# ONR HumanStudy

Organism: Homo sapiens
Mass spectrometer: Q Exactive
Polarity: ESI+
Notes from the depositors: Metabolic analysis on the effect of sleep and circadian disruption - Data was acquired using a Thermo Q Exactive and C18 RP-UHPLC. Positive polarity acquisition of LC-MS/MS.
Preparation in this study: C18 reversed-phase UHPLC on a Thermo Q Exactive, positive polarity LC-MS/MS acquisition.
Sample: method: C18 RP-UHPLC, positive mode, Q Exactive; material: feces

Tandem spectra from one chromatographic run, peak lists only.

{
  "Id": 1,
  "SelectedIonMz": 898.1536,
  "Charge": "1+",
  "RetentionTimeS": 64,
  "mass_to_charge": [68.9877, 123.0452, 139.0400, 167.1183, 252.9809, 264.9821, 265.9900, 266.9971, 267.8657, 291.0890, 316.0034, 325.0017, 334.0170, 343.9969, 345.0067, 362.0139, 363.0170, 386.0131, 401.0247, 423.7132, 476.0489, 485.4194, 494.0561],
  "y": [3, 11, 4, 3, 5, 11, 5, 3, 3, 3, 3, 4, 4, 100, 17, 11, 4, 5, 3, 3, 14, 3, 3]
}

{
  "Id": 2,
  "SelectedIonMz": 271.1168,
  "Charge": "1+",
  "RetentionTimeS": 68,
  "mass_to_charge": [56.9655, 57.0340, 73.0285, 95.0490, 97.0292, 98.9763, 110.9752, 116.9858, 123.0440, 125.0598, 127.0394, 128.9860, 134.9964, 139.0390, 140.0424, 146.9965, 147.0438, 151.0391, 165.0222, 165.0545, 170.9964, 174.0254, 181.0496, 183.0308, 184.1329, 189.0070, 189.0576, 192.0362, 197.0152, 202.1446, 209.0117, 225.0100, 227.0225, 231.0410, 240.0461, 263.0218],
  "y": [3, 4, 14, 4, 3, 9, 8, 7, 21, 4, 3, 17, 4, 100, 7, 16, 7, 8, 4, 4, 11, 15, 5, 21, 4, 12, 3, 10, 3, 5, 6, 3, 19, 5, 9, 9]
}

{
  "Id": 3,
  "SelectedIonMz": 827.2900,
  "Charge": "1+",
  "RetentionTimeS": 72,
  "mass_to_charge": [139.0406, 185.0441, 221.0806, 383.1308, 384.1337, 467.1543, 468.1638, 810.3824],
  "y": [3, 3, 4, 100, 16, 31, 4, 3]
}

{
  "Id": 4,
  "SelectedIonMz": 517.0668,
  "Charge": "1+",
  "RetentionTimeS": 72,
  "mass_to_charge": [123.0445, 139.0393, 194.9768, 205.9691, 210.9718, 212.9874, 222.9719, 223.9768, 228.9824, 235.9803, 237.9556, 239.9729, 240.9825, 241.9901, 252.9789, 264.9787, 265.9862, 266.9936, 277.9865, 289.9898, 301.9902, 314.9939, 316.0012, 317.0115, 324.9997, 334.0132, 338.0080, 343.9974, 345.0014, 346.0126, 362.0075, 363.0129, 398.0081, 476.0402, 477.0519, 494.0505],
  "y": [3, 4, 3, 2, 4, 2, 3, 4, 2, 2, 5, 2, 3, 2, 5, 12, 13, 5, 7, 2, 2, 9, 6, 2, 7, 6, 5, 100, 29, 3, 13, 6, 3, 6, 3, 4]
}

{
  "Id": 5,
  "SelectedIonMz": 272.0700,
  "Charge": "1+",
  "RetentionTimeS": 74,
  "mass_to_charge": [56.9652, 57.0338, 73.0286, 95.0491, 98.9752, 110.9751, 111.0076, 111.0438, 116.9859, 123.0440, 125.0598, 127.0388, 128.9859, 134.9966, 139.0390, 140.0423, 146.9964, 147.0438, 151.0389, 163.0387, 165.0202, 165.0542, 170.9962, 174.0255, 181.0498, 183.0308, 189.0072, 189.0544, 192.0360, 197.0123, 209.0118, 227.0224, 231.0415, 240.0460, 245.0319, 263.0219],
  "y": [4, 4, 16, 3, 8, 8, 2, 2, 9, 26, 3, 3, 16, 4, 100, 8, 15, 6, 6, 2, 4, 4, 9, 15, 5, 22, 10, 3, 11, 2, 6, 18, 6, 8, 3, 10]
}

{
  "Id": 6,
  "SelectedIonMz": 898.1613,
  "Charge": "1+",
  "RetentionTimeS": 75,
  "mass_to_charge": [113.0603, 123.0444, 139.0407, 237.9581, 241.9895, 252.9822, 264.9824, 265.9900, 266.9962, 277.9906, 291.0891, 294.9910, 301.9911, 314.9991, 316.0042, 325.0059, 328.0075, 334.0170, 338.0099, 343.9594, 343.9973, 345.0015, 346.0109, 362.0082, 363.0220, 386.0081, 387.0175, 417.0304, 476.0384, 477.0496, 494.0536, 554.4216, 592.9291, 635.6005, 642.5209, 755.6323],
  "y": [2, 9, 7, 2, 2, 8, 8, 8, 3, 5, 3, 4, 3, 6, 2, 13, 2, 2, 2, 5, 100, 31, 5, 12, 6, 9, 1, 1, 13, 2, 5, 2, 1, 1, 2, 2]
}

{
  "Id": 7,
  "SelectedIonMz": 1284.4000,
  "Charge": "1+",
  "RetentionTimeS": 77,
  "mass_to_charge": [123.0440, 139.0390, 140.0427, 147.0444, 151.0409, 165.0545, 166.0600, 169.0520, 207.0682, 273.0801, 291.0853, 292.0887, 423.1276, 447.3547],
  "y": [24, 48, 3, 3, 3, 14, 1, 2, 2, 2, 100, 14, 6, 1]
}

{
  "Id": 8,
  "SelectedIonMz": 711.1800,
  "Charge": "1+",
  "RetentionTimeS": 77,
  "mass_to_charge": [73.0290, 111.0446, 123.0439, 127.0389, 128.0442, 135.0441, 139.0390, 140.0435, 147.0458, 151.0393, 163.0388, 165.0570, 181.0514, 205.0511, 229.0512, 233.0484, 243.0681, 247.0367, 247.0594, 248.0650, 257.0468, 259.0593, 271.0636, 275.0588, 283.0621, 287.0589, 289.0746, 291.0855, 292.0924, 301.0745, 393.1016, 409.0992, 410.0984, 411.1130, 427.1112, 488.0143],
  "y": [3, 2, 39, 52, 2, 15, 100, 6, 9, 15, 34, 14, 2, 3, 4, 3, 3, 4, 31, 2, 3, 29, 16, 11, 8, 9, 20, 30, 4, 4, 2, 21, 3, 2, 10, 3]
}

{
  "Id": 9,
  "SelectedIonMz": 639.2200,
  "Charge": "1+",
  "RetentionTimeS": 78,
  "mass_to_charge": [123.0446, 139.0390, 144.0808, 145.0840, 151.8709, 171.0927, 173.1089, 217.0970, 218.1005, 291.0850, 491.4701, 582.3632],
  "y": [3, 8, 100, 9, 1, 3, 1, 70, 12, 8, 1, 1]
}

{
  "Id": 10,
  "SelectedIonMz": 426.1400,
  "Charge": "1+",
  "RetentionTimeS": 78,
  "mass_to_charge": [95.0501, 123.0440, 124.0474, 125.0494, 139.0390, 140.0424, 141.0457, 142.0468, 147.0441, 148.0471, 149.0497, 151.0406, 152.0442, 163.0407, 165.0546, 166.0579, 167.0619, 169.0513, 175.0779, 203.1097, 207.0654, 208.0686, 209.0708, 223.0936, 225.1097, 226.1163, 237.9593, 246.9920, 247.1366, 265.1473, 291.0859, 292.0887, 293.0907, 294.0936, 343.9970, 345.0073],
  "y": [2, 52, 26, 11, 100, 53, 35, 4, 12, 8, 5, 4, 3, 3, 21, 13, 9, 2, 2, 2, 6, 4, 4, 7, 15, 3, 3, 8, 3, 7, 12, 15, 31, 8, 11, 3]
}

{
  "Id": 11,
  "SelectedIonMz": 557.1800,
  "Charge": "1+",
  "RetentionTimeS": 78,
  "mass_to_charge": [66.9948, 97.0288, 123.0454, 139.0390, 169.0510, 185.0436, 205.0499, 209.2605, 291.0896, 292.9756, 329.0848, 334.9947, 341.1344, 344.1649, 495.1886, 497.1711, 497.4559, 557.1824],
  "y": [4, 5, 22, 35, 5, 7, 6, 4, 5, 8, 11, 4, 4, 4, 7, 6, 4, 100]
}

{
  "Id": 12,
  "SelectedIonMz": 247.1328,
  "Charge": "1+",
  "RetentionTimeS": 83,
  "mass_to_charge": [69.0337, 83.0491, 85.0292, 95.0491, 99.0440, 105.0699, 107.0854, 109.0660, 119.0870, 123.0804, 131.0871, 135.0808, 145.1016, 147.0807, 149.0979, 151.0389, 153.0910, 159.0806, 159.1191, 161.0983, 165.0932, 173.1349, 177.0908, 181.0520, 183.0336, 187.1147, 189.0912, 193.0887, 195.1049, 199.1149, 201.1279, 211.1136, 213.1123, 217.1226, 229.1236, 247.1367],
  "y": [33, 39, 18, 38, 25, 27, 28, 30, 29, 36, 20, 26, 23, 25, 21, 27, 36, 26, 19, 21, 43, 22, 26, 19, 39, 19, 37, 18, 25, 58, 25, 19, 34, 36, 30, 100]
}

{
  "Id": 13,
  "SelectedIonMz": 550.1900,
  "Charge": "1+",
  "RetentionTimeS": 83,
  "mass_to_charge": [97.0292, 115.0397, 116.0712, 118.0874, 123.0456, 127.0397, 139.0408, 147.0458, 151.0390, 153.0563, 165.0563, 167.0713, 181.0516, 193.0512, 205.0499, 211.0984, 217.0873, 259.3217, 285.0782, 303.0535, 303.0853, 304.0890, 317.1076, 435.1338, 447.3559, 505.1444],
  "y": [2, 1, 1, 2, 7, 1, 6, 2, 20, 2, 2, 2, 2, 3, 2, 3, 1, 1, 1, 5, 100, 12, 2, 1, 2, 2]
}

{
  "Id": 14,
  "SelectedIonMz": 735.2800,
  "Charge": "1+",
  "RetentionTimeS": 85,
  "mass_to_charge": [123.0439, 130.0008, 139.0391, 140.0441, 147.0459, 151.0397, 165.0568, 169.0502, 207.0057, 207.0680, 211.8472, 247.1370, 261.0344, 265.1466, 273.0793, 291.0854, 292.0923, 314.8757, 411.0090, 445.2450],
  "y": [39, 2, 100, 9, 12, 2, 19, 3, 2, 7, 2, 2, 2, 7, 2, 33, 4, 2, 2, 2]
}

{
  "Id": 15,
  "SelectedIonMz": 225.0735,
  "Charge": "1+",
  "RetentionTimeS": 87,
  "mass_to_charge": [93.0698, 95.0490, 99.0439, 107.0854, 109.0648, 111.0452, 111.0806, 119.0854, 121.1011, 123.0803, 125.0597, 125.0962, 139.0392, 147.0804, 147.1166, 149.0960, 151.0390, 161.0958, 161.1323, 165.0907, 167.0700, 174.0278, 179.0336, 179.0699, 180.0679, 181.0520, 183.0309, 184.9697, 189.0937, 192.0359, 197.0123, 203.9382, 207.1038, 207.1375, 208.9433, 225.0732],
  "y": [6, 8, 15, 9, 9, 7, 5, 10, 11, 15, 8, 6, 11, 11, 5, 15, 12, 8, 7, 6, 14, 8, 15, 5, 8, 6, 16, 7, 7, 5, 8, 9, 7, 10, 7, 100]
}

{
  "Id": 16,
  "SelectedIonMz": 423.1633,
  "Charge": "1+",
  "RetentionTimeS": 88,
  "mass_to_charge": [73.0283, 119.0491, 123.0439, 124.0473, 139.0390, 140.0423, 147.0438, 151.0387, 161.0593, 163.0385, 165.0545, 166.0580, 169.0496, 179.0707, 181.0486, 183.0646, 207.0654, 223.0928, 225.0732, 273.0747, 291.0516, 291.0851, 292.0889, 423.1621],
  "y": [2, 1, 52, 5, 99, 9, 12, 4, 2, 1, 23, 2, 3, 2, 4, 2, 6, 4, 3, 3, 1, 34, 6, 100]
}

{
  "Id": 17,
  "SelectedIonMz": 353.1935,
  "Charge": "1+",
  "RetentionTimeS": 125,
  "mass_to_charge": [70.0659, 84.0815, 95.0497, 99.0448, 109.0658, 111.0448, 116.0711, 123.0439, 123.0816, 124.0769, 130.0663, 130.0874, 137.0606, 150.0564, 152.0722, 165.0925, 167.0718, 181.0517, 209.1200, 225.0897, 281.1293, 281.1555, 335.1497, 335.1883, 337.1604, 353.1932],
  "y": [1, 1, 1, 1, 1, 1, 1, 2, 1, 1, 1, 1, 1, 1, 1, 1, 1, 1, 1, 1, 1, 1, 1, 1, 1, 100]
}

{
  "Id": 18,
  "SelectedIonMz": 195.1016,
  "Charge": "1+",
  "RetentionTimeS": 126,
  "mass_to_charge": [67.0544, 79.0542, 81.0335, 81.0699, 91.0542, 93.0698, 95.0500, 99.0439, 105.0709, 107.0490, 107.0854, 109.0648, 109.9587, 113.9637, 119.0870, 121.1011, 125.0597, 131.0855, 131.9742, 133.1012, 135.0444, 135.0804, 135.1169, 137.0600, 137.0962, 149.0960, 149.9614, 151.0390, 151.0755, 159.0801, 163.0755, 167.0700, 177.0545, 177.0909, 177.1298, 195.1044],
  "y": [36, 35, 32, 40, 37, 54, 32, 22, 27, 62, 67, 43, 27, 57, 32, 42, 34, 100, 28, 32, 34, 67, 28, 32, 38, 91, 24, 67, 33, 32, 24, 25, 26, 46, 24, 79]
}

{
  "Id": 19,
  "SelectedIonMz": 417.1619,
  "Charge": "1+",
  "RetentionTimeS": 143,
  "mass_to_charge": [85.0292, 95.0490, 99.0439, 107.0490, 109.0660, 117.0701, 121.0662, 123.0440, 125.0611, 137.0616, 145.0647, 151.0386, 165.0911, 167.0701, 168.0735, 173.0596, 174.0633, 181.0494, 182.0555, 187.0775, 201.0544, 205.0859, 219.1011, 220.0340, 221.1168, 231.0643, 233.0802, 233.1206, 234.0835, 235.0968, 245.0847, 251.1277, 347.1901, 365.1966, 387.1437, 417.1623],
  "y": [3, 3, 5, 5, 3, 3, 3, 4, 3, 3, 9, 8, 3, 100, 11, 26, 3, 49, 7, 3, 4, 8, 7, 3, 3, 4, 27, 6, 4, 5, 3, 4, 3, 3, 10, 18]
}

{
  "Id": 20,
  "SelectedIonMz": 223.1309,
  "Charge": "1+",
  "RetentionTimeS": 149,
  "mass_to_charge": [71.0493, 93.0697, 95.0490, 95.0854, 99.0439, 105.0698, 107.0855, 109.0282, 109.0647, 111.0804, 119.0856, 121.1010, 123.0803, 125.0960, 131.0855, 135.0803, 137.0962, 145.0648, 145.1010, 149.0960, 154.0625, 155.9745, 159.0801, 161.0959, 163.1116, 165.0909, 176.9805, 177.0906, 177.9586, 187.0752, 190.0259, 200.9753, 205.0860, 205.1222, 207.1379, 223.1302],
  "y": [5, 4, 5, 5, 13, 4, 6, 5, 6, 7, 7, 6, 9, 5, 5, 5, 5, 5, 5, 7, 6, 6, 10, 9, 8, 5, 4, 4, 5, 8, 6, 6, 6, 5, 13, 100]
}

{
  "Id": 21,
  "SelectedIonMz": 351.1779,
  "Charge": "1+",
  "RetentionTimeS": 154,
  "mass_to_charge": [69.0341, 71.0494, 81.0705, 85.0655, 93.0696, 95.0489, 95.0853, 99.0449, 107.0852, 109.0647, 111.0815, 121.0659, 121.1025, 123.0431, 123.0804, 125.0609, 125.0959, 135.0804, 137.0977, 139.0771, 149.0959, 153.0927, 165.0928, 167.0716, 181.0493, 183.1036, 209.1196, 211.0948, 293.1390, 293.1772, 333.1337, 333.1717, 333.2095, 335.1501, 335.1874, 351.1772],
  "y": [1, 2, 1, 1, 2, 2, 2, 3, 2, 3, 1, 1, 1, 2, 3, 1, 2, 1, 1, 1, 2, 1, 2, 1, 4, 1, 1, 2, 2, 1, 1, 2, 2, 1, 2, 100]
}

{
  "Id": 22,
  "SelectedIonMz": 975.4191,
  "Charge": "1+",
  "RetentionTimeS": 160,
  "mass_to_charge": [185.0418, 205.0888, 393.1953, 395.1560, 395.2037, 396.2072, 397.2176, 603.2038, 604.2076, 605.2166],
  "y": [2, 2, 1, 4, 100, 21, 1, 20, 6, 1]
}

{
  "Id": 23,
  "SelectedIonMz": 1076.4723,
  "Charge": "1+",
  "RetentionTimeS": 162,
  "mass_to_charge": [81.0342, 85.0290, 107.0490, 108.0523, 121.0660, 133.0647, 145.0664, 147.0823, 161.0957, 167.0700, 173.0596, 174.0652, 180.0888, 187.0776, 187.1116, 188.1178, 190.0622, 203.0732, 205.0858, 206.0923, 217.0857, 218.0925, 219.1047, 235.0958, 247.0967, 265.1064, 266.1145, 281.1526, 282.1558, 299.1627, 317.1731, 330.1147, 331.1210, 383.1465, 401.1588, 447.3465],
  "y": [3, 3, 100, 6, 3, 17, 4, 10, 6, 17, 25, 3, 3, 3, 26, 3, 5, 4, 74, 9, 18, 3, 3, 17, 4, 34, 6, 33, 8, 13, 11, 3, 2, 5, 10, 5]
}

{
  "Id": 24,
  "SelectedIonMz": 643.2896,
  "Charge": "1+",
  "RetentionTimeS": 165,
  "mass_to_charge": [107.0490, 133.0647, 151.0390, 167.0697, 181.0496, 199.0760, 205.0473, 209.0956, 211.0753, 212.0786, 223.0755, 225.0910, 226.0946, 233.0960, 237.0905, 251.1062, 252.1087, 253.0853, 254.0892, 257.0955, 261.1270, 267.1005, 269.1165, 270.1196, 275.1062, 276.1093, 279.1372, 280.1398, 293.1160, 294.1189, 297.1476, 303.0492, 311.1265, 312.1298, 329.1366, 447.3450],
  "y": [6, 2, 2, 1, 8, 2, 3, 1, 100, 16, 2, 7, 1, 1, 3, 8, 2, 21, 4, 2, 2, 2, 7, 2, 6, 1, 9, 2, 8, 1, 3, 3, 46, 11, 1, 2]
}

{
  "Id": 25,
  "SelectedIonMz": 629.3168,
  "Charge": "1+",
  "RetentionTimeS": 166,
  "mass_to_charge": [99.0813, 107.0490, 133.0646, 137.0599, 149.0596, 151.0389, 163.0752, 167.0702, 169.0496, 177.0546, 181.0495, 182.0528, 195.1045, 199.0781, 209.0804, 211.0755, 213.1122, 221.0989, 223.0757, 223.1114, 225.0945, 237.0907, 238.0949, 239.1085, 251.1066, 251.1426, 261.1268, 262.1298, 279.0939, 279.1085, 279.1371, 280.1403, 297.1472, 298.1502, 301.1058, 447.3560],
  "y": [5, 23, 12, 9, 6, 64, 7, 16, 9, 24, 67, 5, 5, 5, 26, 14, 12, 4, 16, 8, 4, 39, 9, 4, 14, 6, 27, 7, 4, 5, 100, 21, 38, 9, 6, 5]
}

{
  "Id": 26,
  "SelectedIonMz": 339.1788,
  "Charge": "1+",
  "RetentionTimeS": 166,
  "mass_to_charge": [71.0492, 81.0698, 93.0697, 95.0491, 95.0854, 97.0648, 99.0439, 107.0490, 107.0854, 109.0648, 111.0804, 121.0649, 123.0804, 125.0596, 125.0961, 131.0490, 133.0647, 135.0803, 137.0598, 139.0755, 149.0594, 149.0960, 151.0755, 153.0911, 157.0645, 163.0747, 164.0703, 165.0929, 167.0702, 169.0495, 170.0573, 182.0809, 227.1307, 267.1564, 305.1785, 339.1771],
  "y": [5, 5, 5, 6, 6, 6, 12, 14, 6, 9, 6, 4, 9, 6, 10, 6, 7, 7, 9, 5, 5, 5, 6, 8, 6, 4, 13, 6, 6, 9, 5, 8, 5, 5, 5, 100]
}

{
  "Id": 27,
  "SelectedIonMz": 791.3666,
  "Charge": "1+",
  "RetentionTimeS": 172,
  "mass_to_charge": [81.0339, 81.0704, 85.0288, 99.0451, 99.0804, 107.0499, 131.0864, 133.0665, 137.0611, 151.0394, 166.0878, 167.0715, 175.0377, 177.0572, 177.0925, 181.0515, 199.0778, 205.0489, 211.0753, 213.0932, 223.0751, 224.0802, 225.0934, 237.0906, 238.0971, 251.1061, 252.1096, 261.1311, 279.1371, 280.1406, 297.1164, 297.1473, 298.1515, 317.9485, 447.3506, 549.1713],
  "y": [2, 3, 3, 2, 14, 4, 2, 9, 2, 13, 2, 3, 2, 2, 2, 8, 6, 3, 15, 3, 14, 2, 9, 19, 4, 13, 2, 6, 88, 21, 4, 100, 18, 2, 2, 3]
}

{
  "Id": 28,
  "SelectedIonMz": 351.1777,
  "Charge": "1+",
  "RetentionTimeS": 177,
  "mass_to_charge": [81.0699, 85.0648, 93.0697, 95.0489, 95.0853, 99.0440, 107.0854, 109.0646, 109.1013, 119.0859, 121.0645, 123.0437, 123.0804, 125.0596, 125.0976, 133.1028, 135.0805, 137.0615, 149.0962, 153.0913, 155.1069, 165.0929, 167.0695, 173.1191, 207.1360, 235.0936, 236.0970, 277.1038, 293.1354, 293.1750, 294.1431, 333.1703, 333.2087, 334.2108, 335.1874, 351.1809],
  "y": [3, 3, 3, 3, 3, 6, 4, 5, 3, 2, 3, 4, 5, 2, 4, 3, 3, 3, 3, 3, 3, 3, 3, 4, 3, 100, 15, 10, 20, 3, 3, 3, 10, 3, 3, 84]
}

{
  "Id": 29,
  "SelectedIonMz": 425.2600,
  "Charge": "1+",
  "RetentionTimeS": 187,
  "mass_to_charge": [71.0494, 81.0698, 83.0491, 85.0648, 93.0698, 95.0490, 95.0853, 97.0658, 99.0450, 107.0854, 109.0647, 111.0803, 119.0869, 121.0652, 123.0433, 123.0803, 125.0600, 125.0961, 127.0755, 133.1012, 135.0806, 137.0981, 139.0756, 141.0928, 143.1068, 147.0826, 149.0961, 151.0769, 153.0909, 161.0981, 165.0907, 167.1068, 183.1015, 209.0788, 351.2132, 425.2617],
  "y": [23, 22, 20, 22, 24, 30, 26, 21, 48, 34, 39, 26, 17, 19, 18, 41, 18, 49, 19, 18, 24, 16, 19, 17, 24, 17, 21, 16, 28, 17, 25, 19, 20, 29, 19, 100]
}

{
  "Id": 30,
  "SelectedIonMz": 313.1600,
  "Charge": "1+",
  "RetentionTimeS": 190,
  "mass_to_charge": [81.0709, 83.0864, 97.0647, 97.1011, 99.0449, 107.0490, 107.0854, 123.0805, 125.0597, 125.0960, 141.0909, 151.0388, 153.0908, 159.0802, 169.0858, 173.0959, 189.1122, 191.1069, 199.0753, 201.0912, 209.0962, 209.1173, 211.0752, 212.0784, 219.0802, 219.1016, 225.0907, 226.0940, 237.0905, 238.0938, 253.0847, 253.1210, 277.1192, 295.1303, 296.1339, 313.1642],
  "y": [3, 2, 7, 8, 4, 4, 4, 4, 8, 12, 3, 6, 3, 9, 4, 7, 9, 3, 12, 3, 4, 2, 21, 4, 8, 5, 17, 3, 100, 21, 6, 6, 7, 34, 9, 3]
}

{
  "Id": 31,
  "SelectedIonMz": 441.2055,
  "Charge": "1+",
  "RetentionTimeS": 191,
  "mass_to_charge": [59.0499, 71.0493, 81.0706, 93.0698, 95.0500, 95.0856, 97.0647, 99.0439, 101.0607, 107.0501, 107.0854, 109.0646, 109.1011, 111.0802, 121.1023, 123.0439, 123.0802, 125.0598, 125.0960, 127.0756, 135.0804, 137.0976, 141.0928, 149.0978, 151.0753, 153.0924, 165.0907, 167.0701, 179.1091, 183.1014, 191.1097, 197.0784, 223.1358, 267.1235, 423.2060, 424.2097],
  "y": [35, 44, 33, 47, 46, 44, 57, 82, 27, 28, 51, 47, 43, 41, 33, 59, 48, 40, 71, 38, 54, 30, 35, 40, 40, 32, 60, 100, 32, 37, 27, 94, 27, 29, 93, 27]
}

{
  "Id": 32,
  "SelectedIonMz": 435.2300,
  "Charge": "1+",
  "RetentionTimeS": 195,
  "mass_to_charge": [67.0549, 81.0699, 83.0862, 89.0604, 93.0698, 95.0492, 95.0854, 97.0646, 97.1020, 99.0438, 107.0490, 107.0854, 109.0647, 109.1023, 111.0804, 121.0662, 123.0441, 123.0804, 125.0610, 125.0961, 127.0753, 135.0808, 139.0753, 149.0617, 149.0979, 151.0753, 153.0929, 167.0701, 181.0495, 189.1147, 209.0812, 213.1146, 227.1275, 245.1377, 417.2153, 435.2328],
  "y": [4, 7, 4, 5, 6, 5, 7, 5, 6, 5, 7, 5, 7, 4, 5, 4, 4, 5, 4, 12, 5, 4, 4, 4, 4, 4, 4, 9, 7, 7, 5, 4, 10, 9, 7, 100]
}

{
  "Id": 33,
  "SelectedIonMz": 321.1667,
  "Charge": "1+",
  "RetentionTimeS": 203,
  "mass_to_charge": [71.0500, 81.0699, 83.0499, 85.0656, 93.0697, 95.0490, 95.0853, 97.0657, 99.0440, 99.0812, 107.0502, 107.0853, 109.0647, 111.0808, 119.0872, 121.0661, 123.0804, 125.0611, 125.0963, 127.1117, 133.1029, 135.0805, 137.0980, 139.0771, 145.1010, 149.0963, 151.0774, 153.0931, 155.1085, 161.0982, 165.0907, 175.1139, 287.1674, 303.1631, 305.1784, 305.2166],
  "y": [41, 38, 35, 32, 54, 54, 59, 35, 85, 36, 35, 42, 64, 48, 36, 31, 68, 36, 49, 48, 35, 100, 30, 35, 38, 45, 38, 45, 31, 36, 48, 32, 35, 36, 37, 30]
}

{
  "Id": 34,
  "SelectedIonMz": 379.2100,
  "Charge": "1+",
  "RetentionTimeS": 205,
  "mass_to_charge": [71.0493, 81.0698, 85.0647, 93.0697, 95.0489, 95.0854, 97.0655, 99.0439, 99.0804, 107.0854, 109.0646, 109.1012, 111.0803, 119.0854, 121.1025, 123.0423, 123.0805, 125.0599, 125.0960, 127.1120, 133.1013, 135.0804, 137.0963, 141.0927, 145.1031, 147.1170, 149.0959, 151.0773, 153.0907, 155.1065, 163.1115, 165.0907, 183.1037, 263.1246, 321.1671, 379.2100],
  "y": [8, 12, 9, 13, 10, 16, 7, 18, 8, 12, 15, 11, 9, 9, 11, 8, 14, 8, 20, 9, 9, 8, 9, 7, 8, 8, 12, 9, 12, 9, 8, 8, 8, 19, 19, 100]
}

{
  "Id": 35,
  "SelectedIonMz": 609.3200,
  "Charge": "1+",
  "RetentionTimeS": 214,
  "mass_to_charge": [81.0704, 83.0493, 93.0705, 97.0655, 107.0500, 109.0655, 111.0816, 123.0440, 124.0757, 125.0976, 137.0610, 151.0764, 153.0559, 164.0724, 167.0705, 180.0798, 180.1018, 181.0519, 181.0876, 181.1077, 182.0835, 191.0720, 209.0829, 267.1590, 287.1439, 303.1377, 303.1691, 304.1730, 305.1873, 317.1522, 351.1831, 353.1073, 395.2105, 484.2439, 485.2488, 609.3232],
  "y": [1, 2, 1, 1, 2, 1, 1, 1, 8, 3, 3, 1, 1, 4, 5, 4, 100, 4, 2, 9, 3, 1, 2, 1, 4, 2, 30, 7, 3, 1, 2, 3, 2, 5, 2, 11]
}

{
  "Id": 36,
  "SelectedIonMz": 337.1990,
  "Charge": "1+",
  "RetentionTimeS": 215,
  "mass_to_charge": [71.0498, 81.0699, 85.0655, 93.0698, 95.0491, 95.0854, 97.0646, 99.0441, 99.0805, 107.0855, 109.0647, 109.1011, 111.0807, 119.0858, 123.0818, 125.0601, 125.0962, 135.0805, 137.0613, 137.0977, 139.0768, 145.1030, 149.0965, 151.0749, 151.1140, 153.0908, 165.0928, 167.0703, 167.1089, 177.0936, 195.1017, 303.1628, 311.1273, 319.1946, 321.1729, 337.1973],
  "y": [4, 8, 4, 5, 5, 8, 5, 8, 6, 8, 8, 5, 5, 5, 8, 5, 7, 5, 4, 4, 4, 4, 7, 5, 5, 7, 4, 5, 5, 4, 5, 7, 5, 5, 5, 100]
}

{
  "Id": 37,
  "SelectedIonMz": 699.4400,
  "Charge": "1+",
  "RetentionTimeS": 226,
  "mass_to_charge": [79.0548, 81.0345, 81.0704, 83.0495, 91.0547, 93.0704, 105.0707, 107.0862, 109.0656, 123.0815, 135.0814, 137.0614, 145.0296, 149.0609, 151.0769, 161.0606, 167.0713, 177.0574, 229.0744, 241.1127, 247.0847, 269.1053, 333.1727, 351.1837, 352.1911, 353.2361, 369.1512, 369.1938, 370.1971, 371.2035, 387.2047, 388.2090, 410.2285, 447.3544, 699.4433],
  "y": [1, 3, 1, 1, 1, 2, 1, 1, 2, 1, 1, 4, 1, 1, 3, 2, 1, 4, 15, 1, 8, 9, 6, 11, 3, 4, 5, 100, 22, 3, 23, 5, 2, 1, 3]
}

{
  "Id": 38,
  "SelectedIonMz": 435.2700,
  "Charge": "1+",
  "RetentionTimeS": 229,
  "mass_to_charge": [59.0495, 67.0549, 81.0700, 85.0654, 93.0698, 95.0490, 95.0862, 97.0648, 99.0439, 99.0812, 107.0854, 109.0658, 109.1022, 111.0803, 121.1026, 123.0802, 125.0961, 127.0755, 133.1013, 135.0805, 137.0963, 149.0960, 153.0910, 163.1135, 165.0904, 167.0724, 167.1088, 181.0518, 183.1016, 193.1225, 209.0830, 209.1198, 227.1273, 235.0980, 291.1941, 293.1348],
  "y": [42, 37, 55, 34, 45, 43, 51, 44, 60, 39, 63, 64, 44, 46, 41, 60, 100, 41, 46, 40, 43, 46, 57, 35, 54, 39, 41, 36, 40, 66, 45, 37, 42, 50, 69, 96]
}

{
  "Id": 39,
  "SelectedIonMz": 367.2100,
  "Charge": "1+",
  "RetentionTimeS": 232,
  "mass_to_charge": [67.0546, 71.0858, 81.0699, 93.0698, 95.0490, 95.0854, 97.0646, 99.0438, 99.0803, 105.0698, 107.0856, 109.0648, 109.1011, 111.0805, 119.0854, 121.1013, 123.0803, 125.0962, 133.1028, 135.0806, 137.0600, 137.0961, 147.1167, 149.0960, 151.1117, 153.0910, 155.1063, 163.1115, 165.0931, 167.1063, 193.1223, 205.1222, 223.1323, 275.1996, 349.2050, 367.2147],
  "y": [16, 18, 27, 27, 16, 27, 14, 40, 24, 17, 28, 23, 22, 17, 17, 20, 23, 30, 23, 20, 18, 16, 13, 22, 39, 13, 16, 22, 13, 16, 16, 21, 20, 30, 13, 100]
}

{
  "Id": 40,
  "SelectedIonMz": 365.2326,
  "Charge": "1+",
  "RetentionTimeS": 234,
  "mass_to_charge": [55.0546, 67.0545, 79.0543, 81.0699, 91.0540, 93.0697, 95.0491, 95.0854, 97.1011, 99.0438, 105.0698, 107.0855, 109.0647, 109.1011, 111.0803, 117.0697, 119.0856, 121.1024, 123.0802, 125.0960, 131.0855, 133.1012, 135.0803, 143.0854, 145.1012, 147.0803, 149.0958, 157.1029, 159.1189, 161.0961, 163.1112, 189.1144, 273.1842, 274.1877, 347.2267, 365.2359],
  "y": [25, 37, 33, 51, 37, 49, 31, 39, 32, 45, 34, 53, 33, 24, 23, 24, 68, 23, 28, 50, 51, 28, 35, 24, 45, 58, 24, 23, 23, 36, 28, 24, 100, 31, 29, 100]
}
